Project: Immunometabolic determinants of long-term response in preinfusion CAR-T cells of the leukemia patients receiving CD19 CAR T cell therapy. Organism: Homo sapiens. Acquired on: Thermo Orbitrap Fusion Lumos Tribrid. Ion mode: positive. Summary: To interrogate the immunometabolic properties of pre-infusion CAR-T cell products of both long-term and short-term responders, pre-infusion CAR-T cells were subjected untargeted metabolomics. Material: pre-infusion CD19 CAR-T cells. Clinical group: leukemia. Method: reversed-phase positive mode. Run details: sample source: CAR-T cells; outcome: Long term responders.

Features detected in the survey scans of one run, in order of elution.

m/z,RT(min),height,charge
767.8415,0.86,1.3e6,-
492.8838,0.86,1.2e6,-
628.8585,0.86,1.2e6,-
699.8543,0.86,1.2e6,-
764.8335,0.86,1.2e6,-
696.8461,0.86,1.1e6,-
560.8709,0.86,1.1e6,-
623.8793,0.86,1.0e6,-
900.8078,0.86,9.9e5,-
801.8352,0.86,9.5e5,-
665.8605,0.86,9.5e5,-
835.8289,0.86,8.6e5,-
968.7954,0.86,7.2e5,-
692.3677,0.86,5.9e5,-
963.8149,0.87,1.3e6,-
1031.8014,0.87,1.3e6,-
1099.7883,0.87,1.2e6,-
733.8480,0.87,1.2e6,-
903.8157,0.87,1.1e6,-
869.8224,0.87,1.1e6,-
1005.7974,0.87,7.9e5,-
723.8573,0.87,7.2e5,-
1021.8074,0.87,5.3e5,-
658.3742,0.87,4.1e5,-
1088.7920,0.88,1.1e6,-
1201.7707,0.88,9.6e5,-
757.8510,0.88,9.4e5,-
1073.7857,0.88,7.1e5,-
825.8381,0.88,5.6e5,-
1281.2576,0.89,1.6e6,-
1184.0983,0.89,1.5e6,-
1252.0864,0.89,1.2e6,-
1160.7553,0.89,1.2e6,-
1020.4717,0.89,1.0e6,3
1255.2501,0.89,9.5e5,-
1116.7772,0.89,7.9e5,-
209.1148,0.89,7.3e5,-
791.8451,0.89,7.0e5,-
992.7901,0.89,6.8e5,-
1166.7587,0.90,1.6e6,-
